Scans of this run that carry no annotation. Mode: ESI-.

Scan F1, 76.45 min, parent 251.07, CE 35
M/Z	177.95	207.12	208.11	209.10	222.25	223.12	232.14	233.07	234.92	251.08
Relative intensity	30	220	48	91	66	180	33	41	29	1000

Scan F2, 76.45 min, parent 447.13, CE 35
M/Z	148.91	158.90	179.04	225.08	347.17	401.81	417.25	418.24	431.21	432.38
Relative intensity	520	295	456	269	471	327	1000	212	177	286

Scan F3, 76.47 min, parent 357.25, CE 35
M/Z	314.93	323.18	341.41	343.02
Relative intensity	69	47	1000	193

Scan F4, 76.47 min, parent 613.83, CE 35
M/Z	367.06	412.30	438.57	511.02	539.37	554.01	567.26	587.25	595.38	596.20
Relative intensity	229	581	193	245	336	281	307	206	1000	504

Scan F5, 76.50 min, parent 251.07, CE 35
M/Z	182.06	183.19	193.97	195.11	205.78	207.15	209.08	223.06	233.10	251.05
Relative intensity	68	56	44	32	30	228	102	121	167	1000

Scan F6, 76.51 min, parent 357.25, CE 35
M/Z	341.34	343.19
Relative intensity	1000	111

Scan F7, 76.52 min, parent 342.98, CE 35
M/Z	192.98	281.04	285.40	297.07	298.61	305.99	324.48	325.34	326.40	327.33
Relative intensity	317	98	70	128	116	60	317	1000	146	78

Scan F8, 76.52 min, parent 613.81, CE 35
M/Z	387.21	470.06	506.43	515.46	518.16	548.40	566.98	570.80	595.45	596.48
Relative intensity	706	288	357	349	971	296	372	507	1000	560

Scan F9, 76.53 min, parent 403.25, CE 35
M/Z	246.26	332.95	335.23	339.31	351.10	358.14	359.57	367.22	385.26	403.05
Relative intensity	200	211	341	590	199	420	330	613	1000	309

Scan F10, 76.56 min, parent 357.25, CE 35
M/Z	271.35	313.10	323.35	339.27	341.17
Relative intensity	52	57	69	1000	234

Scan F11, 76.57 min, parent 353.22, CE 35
M/Z	259.26	297.21	309.11	335.39	337.31
Relative intensity	263	42	87	1000	451

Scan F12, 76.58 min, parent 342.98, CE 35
M/Z	127.29	193.02	281.37	283.40	299.24	311.29	324.26	325.33	326.21	327.28
Relative intensity	73	286	64	67	193	66	459	1000	146	115

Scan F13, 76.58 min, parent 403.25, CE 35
M/Z	151.23	277.20	291.41	328.20	345.06	357.03	359.17	385.39	386.25	387.39
Relative intensity	191	539	233	153	262	550	207	1000	185	225

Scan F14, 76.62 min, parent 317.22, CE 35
M/Z	299.37
Relative intensity	1000

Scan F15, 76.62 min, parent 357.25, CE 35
M/Z	323.36	339.26	341.27
Relative intensity	45	1000	158

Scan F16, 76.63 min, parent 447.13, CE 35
M/Z	225.13	347.09	401.41	403.20	417.12	418.09	429.54	430.69	431.31	432.13
Relative intensity	1000	388	278	234	811	171	242	178	232	525

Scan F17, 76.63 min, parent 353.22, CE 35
M/Z	259.22	277.34	309.06	335.37	336.26	337.32
Relative intensity	111	62	89	1000	44	264

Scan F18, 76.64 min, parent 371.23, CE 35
M/Z	325.27	327.28	335.40	339.02	353.33
Relative intensity	64	55	55	47	1000

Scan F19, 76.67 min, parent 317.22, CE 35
M/Z	299.23
Relative intensity	1000

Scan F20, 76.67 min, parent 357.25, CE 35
M/Z	243.12	313.23	323.22	339.32	341.24
Relative intensity	47	70	140	1000	169

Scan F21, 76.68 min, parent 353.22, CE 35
M/Z	257.23	259.25	309.03	335.35	337.20
Relative intensity	68	163	69	1000	244

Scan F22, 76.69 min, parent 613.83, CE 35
M/Z	329.27	455.13	518.35	568.24	569.13	570.27	577.07	586.40	596.17	605.92
Relative intensity	259	287	309	530	346	1000	327	325	394	759

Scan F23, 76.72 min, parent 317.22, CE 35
M/Z	299.22
Relative intensity	1000

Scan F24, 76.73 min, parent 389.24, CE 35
M/Z	233.30	247.19	259.28	261.17	275.25	303.28	353.41	371.22	372.34	373.31
Relative intensity	221	259	86	437	454	87	85	1000	152	136

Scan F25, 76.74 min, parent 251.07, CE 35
M/Z	96.78	168.95	189.19	196.61	207.97	209.18	223.18	233.19	234.13	251.19
Relative intensity	204	466	235	241	189	796	1000	543	292	887

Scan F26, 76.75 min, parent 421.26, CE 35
M/Z	325.23	339.41	357.38	358.23	375.16	376.43	377.13	378.74	382.96	403.53
Relative intensity	187	195	599	184	516	171	294	184	144	1000

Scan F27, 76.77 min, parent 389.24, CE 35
M/Z	204.97	219.09	261.22	275.26	289.36	321.15	329.26	343.05	371.24	371.93
Relative intensity	219	269	445	557	570	233	247	284	1000	280

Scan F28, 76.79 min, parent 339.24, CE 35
M/Z	183.04	271.44	275.13	295.18	321.26	322.01	323.28
Relative intensity	302	49	51	121	1000	54	199

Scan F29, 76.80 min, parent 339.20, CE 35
M/Z	170.10	183.06	295.21	321.24	323.21
Relative intensity	48	240	99	1000	195

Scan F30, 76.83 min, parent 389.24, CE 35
M/Z	205.08	219.20	233.05	247.13	261.09	275.20	289.25	303.30	315.16	371.37
Relative intensity	140	168	123	123	163	398	215	162	114	1000

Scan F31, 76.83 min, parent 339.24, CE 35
M/Z	182.93	183.80	271.32	275.43	291.16	295.22	321.26	323.27
Relative intensity	292	45	100	42	48	92	1000	85

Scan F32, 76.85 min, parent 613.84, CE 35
M/Z	339.28	359.49	424.94	564.82	567.66	577.82	590.49	595.07	596.10	597.12
Relative intensity	198	299	235	228	401	1000	604	933	469	300

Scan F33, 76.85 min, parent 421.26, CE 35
M/Z	140.86	325.12	329.24	339.48	357.33	375.25	403.15	403.96	405.07	406.15
Relative intensity	102	359	111	86	613	569	1000	97	263	117

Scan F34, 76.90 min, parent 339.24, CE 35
M/Z	183.02	197.15	295.29	321.23	322.25	323.28
Relative intensity	354	66	88	1000	53	269

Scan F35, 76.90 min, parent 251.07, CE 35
M/Z	195.08	207.02	208.26	209.24	210.07	222.27	223.90	233.46	234.08	251.32
Relative intensity	128	370	344	385	159	186	603	155	158	1000

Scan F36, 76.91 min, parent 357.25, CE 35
M/Z	315.12	341.27	343.30
Relative intensity	45	1000	147

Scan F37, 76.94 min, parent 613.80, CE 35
M/Z	257.08	313.45	525.92	533.32	546.26	557.06	567.00	568.36	595.35	614.15
Relative intensity	446	409	251	230	257	295	543	1000	656	428

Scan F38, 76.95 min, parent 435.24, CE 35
M/Z	232.75	341.08	360.99	373.20	389.13	391.09	399.34	403.12	413.42	417.11
Relative intensity	178	287	197	171	578	382	239	235	217	1000

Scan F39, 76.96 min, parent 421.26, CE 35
M/Z	227.01	263.41	325.31	342.57	357.39	375.14	376.99	393.15	398.89	403.49
Relative intensity	394	313	541	271	564	1000	335	306	727	937

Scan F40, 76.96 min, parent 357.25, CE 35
M/Z	341.39	343.19
Relative intensity	1000	128

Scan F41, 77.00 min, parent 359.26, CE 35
M/Z	341.29	343.15
Relative intensity	1000	205

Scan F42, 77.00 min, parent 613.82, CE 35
M/Z	387.98	518.27	536.24	545.45	549.88	552.21	567.09	568.74	569.67	595.14
Relative intensity	673	492	526	519	711	1000	934	547	754	795

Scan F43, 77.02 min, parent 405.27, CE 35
M/Z	224.34	227.30	341.32	359.32	360.67	361.52	362.42	369.32	387.29	388.85
Relative intensity	51	53	215	1000	126	153	54	110	621	155

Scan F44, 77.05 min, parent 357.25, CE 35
M/Z	243.12	285.21	313.22	323.22	339.29	340.39	341.40
Relative intensity	53	88	42	65	1000	62	176

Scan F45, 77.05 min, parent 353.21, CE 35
M/Z	259.04	309.19	335.26	336.16	337.39
Relative intensity	43	73	1000	44	197

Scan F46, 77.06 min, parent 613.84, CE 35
M/Z	325.14	377.15	517.35	537.00	567.15	567.75	590.45	595.24	596.31	613.54
Relative intensity	297	300	757	244	590	1000	231	708	399	247

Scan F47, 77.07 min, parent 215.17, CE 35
M/Z	131.03	153.01	155.23	169.09	171.09	173.15	179.38	192.81	197.03	199.23
Relative intensity	248	192	50	323	229	124	137	55	1000	47

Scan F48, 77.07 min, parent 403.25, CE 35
M/Z	259.37	295.39	331.22	339.19	343.30	357.03	358.43	359.46	385.24	403.06
Relative intensity	121	180	217	900	132	353	164	189	1000	205

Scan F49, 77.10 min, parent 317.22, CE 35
M/Z	299.27
Relative intensity	1000

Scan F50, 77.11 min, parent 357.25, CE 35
M/Z	315.47	323.35	339.34	341.29
Relative intensity	46	59	1000	181

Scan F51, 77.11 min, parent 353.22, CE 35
M/Z	259.29	285.23	307.12	309.33	335.30	336.69	337.43
Relative intensity	129	56	48	44	1000	127	187

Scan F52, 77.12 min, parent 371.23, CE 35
M/Z	325.21	327.35	335.38	353.30
Relative intensity	46	73	50	1000

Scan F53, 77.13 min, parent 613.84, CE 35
M/Z	282.04	367.37	425.42	443.67	523.56	539.33	541.79	567.34	568.20	595.48
Relative intensity	271	266	379	224	379	237	374	1000	533	728

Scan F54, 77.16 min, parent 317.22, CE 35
M/Z	299.24
Relative intensity	1000

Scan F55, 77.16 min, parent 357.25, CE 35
M/Z	285.31	323.25	339.29	341.36
Relative intensity	41	76	1000	126

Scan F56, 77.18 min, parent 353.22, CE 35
M/Z	259.28	295.27	309.35	335.31	337.29
Relative intensity	155	45	80	1000	243

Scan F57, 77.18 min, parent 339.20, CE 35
M/Z	183.01	271.20	275.36	295.30	321.32	323.28	339.25
Relative intensity	320	46	57	72	1000	179	49

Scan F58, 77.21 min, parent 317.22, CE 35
M/Z	299.26	301.45
Relative intensity	1000	44

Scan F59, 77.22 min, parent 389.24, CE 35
M/Z	187.20	233.09	261.04	275.44	287.18	289.21	303.30	343.21	371.36	372.56
Relative intensity	82	150	120	117	129	292	126	147	1000	111

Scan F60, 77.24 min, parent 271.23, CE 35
M/Z	209.13	225.35	227.30	235.23	243.00	244.87	253.12	255.27
Relative intensity	454	248	129	157	104	86	1000	131

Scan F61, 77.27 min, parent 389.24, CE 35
M/Z	219.26	233.14	247.22	275.29	287.17	289.22	303.33	343.04	371.25	373.51
Relative intensity	192	266	146	388	139	578	224	155	1000	201

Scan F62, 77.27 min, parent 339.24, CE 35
M/Z	182.97	183.99	197.08	245.17	253.18	267.03	295.01	321.25	322.06	323.29
Relative intensity	328	69	61	41	51	50	44	1000	45	217

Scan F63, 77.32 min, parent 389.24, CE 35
M/Z	191.13	204.98	233.15	247.23	261.13	275.39	289.24	315.36	343.23	371.39
Relative intensity	118	103	177	173	166	133	279	116	301	1000

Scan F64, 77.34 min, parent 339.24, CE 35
M/Z	183.11	295.23	321.32	321.98	323.36
Relative intensity	248	63	1000	44	227

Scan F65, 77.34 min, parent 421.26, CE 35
M/Z	181.23	325.36	339.43	353.11	357.35	361.33	375.19	376.02	403.04	404.04
Relative intensity	160	279	277	108	192	134	176	86	1000	192

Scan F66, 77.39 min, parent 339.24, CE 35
M/Z	183.06	183.99	271.15	275.39	295.30	321.23	322.00	323.36
Relative intensity	339	43	64	68	49	1000	48	133

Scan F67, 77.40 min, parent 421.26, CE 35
M/Z	323.39	325.51	339.16	343.47	357.43	375.07	377.54	384.48	385.28	403.24
Relative intensity	124	117	186	110	541	149	129	161	126	1000

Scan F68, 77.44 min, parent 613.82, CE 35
M/Z	271.10	379.20	392.31	560.91	566.70	567.50	568.29	578.43	592.35	595.19
Relative intensity	287	256	489	485	369	207	584	239	191	1000

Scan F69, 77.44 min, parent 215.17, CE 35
M/Z	74.60	76.97	125.06	157.06	169.13	171.11	197.12	199.18
Relative intensity	79	48	61	95	235	452	1000	271

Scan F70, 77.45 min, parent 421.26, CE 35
M/Z	208.77	301.55	323.38	337.16	353.17	357.48	375.06	377.14	403.18	404.03
Relative intensity	260	226	207	319	484	813	506	254	1000	285

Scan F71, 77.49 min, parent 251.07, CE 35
M/Z	96.69	113.17	183.26	207.38	208.25	209.05	222.19	223.11	233.17	251.21
Relative intensity	78	93	97	75	53	107	40	111	205	1000

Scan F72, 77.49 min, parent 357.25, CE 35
M/Z	341.36	343.29
Relative intensity	1000	148

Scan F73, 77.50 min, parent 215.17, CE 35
M/Z	113.01	153.04	169.25	170.19	171.07	197.09	199.08
Relative intensity	54	391	298	137	215	1000	380

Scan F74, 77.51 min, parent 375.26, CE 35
M/Z	253.70	284.26	315.16	331.04	332.19	339.42	343.31	357.35	358.33	359.21
Relative intensity	41	68	49	247	42	166	188	1000	117	264

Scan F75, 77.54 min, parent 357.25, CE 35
M/Z	255.33	299.38	313.23	323.40	339.29	341.34
Relative intensity	41	86	60	74	1000	181

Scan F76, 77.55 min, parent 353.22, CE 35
M/Z	259.20	309.20	335.28	337.33
Relative intensity	156	117	1000	142

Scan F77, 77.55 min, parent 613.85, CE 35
M/Z	271.26	287.22	413.06	436.16	528.94	536.10	567.25	568.27	570.28	595.29
Relative intensity	263	281	450	370	474	337	1000	757	657	854

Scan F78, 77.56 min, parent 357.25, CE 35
M/Z	341.30	343.39
Relative intensity	1000	95

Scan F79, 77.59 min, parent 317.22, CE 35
M/Z	299.25
Relative intensity	1000

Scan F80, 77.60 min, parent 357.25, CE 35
M/Z	323.37	325.36	339.28	341.38
Relative intensity	87	43	1000	207

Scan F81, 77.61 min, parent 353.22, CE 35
M/Z	168.96	259.34	290.92	309.28	335.25	336.46	337.28
Relative intensity	53	194	62	106	1000	71	321

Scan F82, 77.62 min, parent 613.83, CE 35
M/Z	235.27	255.40	283.28	331.92	397.35	566.91	575.57	583.44	595.28	596.20
Relative intensity	594	625	544	684	582	562	873	565	1000	876

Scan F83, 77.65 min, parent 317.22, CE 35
M/Z	299.24
Relative intensity	1000

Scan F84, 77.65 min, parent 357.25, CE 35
M/Z	271.15	323.33	339.33	341.26
Relative intensity	47	131	1000	157

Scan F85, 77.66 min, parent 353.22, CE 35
M/Z	259.29	285.31	309.28	335.33	337.26
Relative intensity	187	42	59	1000	233

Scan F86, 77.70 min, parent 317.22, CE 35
M/Z	299.23	301.27
Relative intensity	1000	44

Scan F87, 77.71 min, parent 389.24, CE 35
M/Z	219.16	233.26	245.34	247.28	261.27	275.10	289.29	342.92	371.30	372.12
Relative intensity	132	241	170	167	434	364	453	195	1000	313

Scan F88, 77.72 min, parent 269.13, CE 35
M/Z	126.86	144.99	197.33	205.11	207.20	210.98	225.23	227.08	233.30	251.28
Relative intensity	102	104	87	88	498	101	480	155	87	1000

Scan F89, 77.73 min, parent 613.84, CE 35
M/Z	424.01	457.39	560.05	566.78	568.31	569.08	591.07	595.14	596.04	605.08
Relative intensity	182	240	221	266	600	213	395	545	1000	236

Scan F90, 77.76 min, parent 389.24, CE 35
M/Z	219.10	233.32	247.23	261.14	275.16	289.30	302.11	343.12	353.30	371.32
Relative intensity	136	159	252	255	380	225	164	143	117	1000

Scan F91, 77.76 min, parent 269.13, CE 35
M/Z	111.24	169.05	207.21	211.05	223.44	225.07	227.08	241.38	249.22	251.14
Relative intensity	42	86	127	83	47	461	80	192	41	1000

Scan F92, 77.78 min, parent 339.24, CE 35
M/Z	183.03	239.10	295.43	321.28	323.29
Relative intensity	281	48	59	1000	200

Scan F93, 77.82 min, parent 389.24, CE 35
M/Z	233.21	247.02	261.23	275.24	287.27	289.21	301.18	343.29	370.35	371.37
Relative intensity	201	243	367	444	197	227	194	161	197	1000

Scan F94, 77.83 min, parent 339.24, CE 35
M/Z	182.97	184.03	275.24	295.21	321.26	323.27
Relative intensity	335	51	51	112	1000	251

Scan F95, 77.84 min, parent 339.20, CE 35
M/Z	183.04	184.07	275.47	295.37	321.29	323.21
Relative intensity	194	52	60	55	1000	145

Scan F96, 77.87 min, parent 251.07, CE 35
M/Z	179.19	193.13	195.12	207.08	208.10	209.30	221.90	223.10	233.02	251.16
Relative intensity	140	127	173	203	214	256	102	315	187	1000

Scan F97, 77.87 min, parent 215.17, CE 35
M/Z	82.71	92.83	128.96	153.30	155.15	169.20	171.07	178.88	197.14	199.10
Relative intensity	71	150	94	201	137	393	252	97	1000	463

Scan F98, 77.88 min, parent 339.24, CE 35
M/Z	183.07	295.25	311.17	321.27	323.33
Relative intensity	225	131	41	1000	208

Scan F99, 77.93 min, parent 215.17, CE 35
M/Z	124.92	143.09	153.01	169.16	170.97	197.09	199.08
Relative intensity	54	56	140	458	266	1000	109

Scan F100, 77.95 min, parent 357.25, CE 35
M/Z	341.30	343.28
Relative intensity	1000	98

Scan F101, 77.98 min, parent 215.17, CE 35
M/Z	93.00	130.01	153.00	155.20	157.06	165.05	169.12	171.17	197.09	199.06
Relative intensity	131	77	193	177	170	90	301	581	1000	402

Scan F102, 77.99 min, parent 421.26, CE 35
M/Z	317.10	325.18	339.39	341.42	357.27	364.97	375.09	377.62	395.80	403.40
Relative intensity	140	383	293	592	1000	152	559	245	154	627

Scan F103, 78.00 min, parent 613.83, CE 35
M/Z	295.25	385.54	536.13	551.43	567.89	569.48	570.51	577.47	595.51	596.22
Relative intensity	365	512	328	619	329	321	922	1000	644	880

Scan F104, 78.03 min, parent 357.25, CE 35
M/Z	323.30	339.33	341.30
Relative intensity	73	1000	180

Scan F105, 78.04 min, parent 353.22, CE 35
M/Z	241.49	259.28	307.20	335.26	336.55	337.26
Relative intensity	85	251	41	1000	74	201

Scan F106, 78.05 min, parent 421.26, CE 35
M/Z	222.98	321.46	325.38	339.09	353.14	357.39	375.23	385.32	403.28	404.60
Relative intensity	91	104	176	360	119	1000	493	216	754	91

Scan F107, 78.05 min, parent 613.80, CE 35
M/Z	295.13	308.92	356.28	517.13	548.28	567.36	568.25	570.18	595.17	595.95
Relative intensity	547	437	742	573	407	458	392	722	598	1000

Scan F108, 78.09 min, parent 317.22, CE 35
M/Z	299.26
Relative intensity	1000

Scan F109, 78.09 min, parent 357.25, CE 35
M/Z	313.13	323.22	339.37	341.31
Relative intensity	53	107	1000	179

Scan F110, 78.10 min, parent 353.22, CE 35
M/Z	259.24	309.10	335.30	337.33
Relative intensity	108	49	1000	267

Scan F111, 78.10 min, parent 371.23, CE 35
M/Z	277.46	335.26	353.28	355.16
Relative intensity	53	46	1000	86

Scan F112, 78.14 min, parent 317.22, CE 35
M/Z	299.25
Relative intensity	1000

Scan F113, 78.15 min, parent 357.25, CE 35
M/Z	257.27	285.34	323.24	339.36	341.32
Relative intensity	42	56	56	1000	77

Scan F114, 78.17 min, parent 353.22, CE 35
M/Z	259.34	309.45	317.26	335.25	337.38
Relative intensity	170	46	70	1000	253

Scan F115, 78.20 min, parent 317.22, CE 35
M/Z	299.22
Relative intensity	1000

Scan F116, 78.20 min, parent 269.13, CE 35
M/Z	194.91	196.94	205.31	207.27	211.08	223.22	225.24	227.36	241.18	251.17
Relative intensity	84	83	70	193	56	103	561	84	214	1000

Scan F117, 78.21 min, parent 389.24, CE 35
M/Z	219.13	247.22	261.23	275.21	289.18	303.23	343.13	353.15	371.33	372.37
Relative intensity	160	252	271	321	180	147	151	109	1000	106

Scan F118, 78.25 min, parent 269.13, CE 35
M/Z	155.22	183.04	185.25	197.19	207.24	211.23	225.21	241.27	249.19	251.26
Relative intensity	60	90	64	180	176	50	447	60	81	1000

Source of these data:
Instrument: LTQ-FT (Thermo Fisher Scientific)
Run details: a blank or control run
Project: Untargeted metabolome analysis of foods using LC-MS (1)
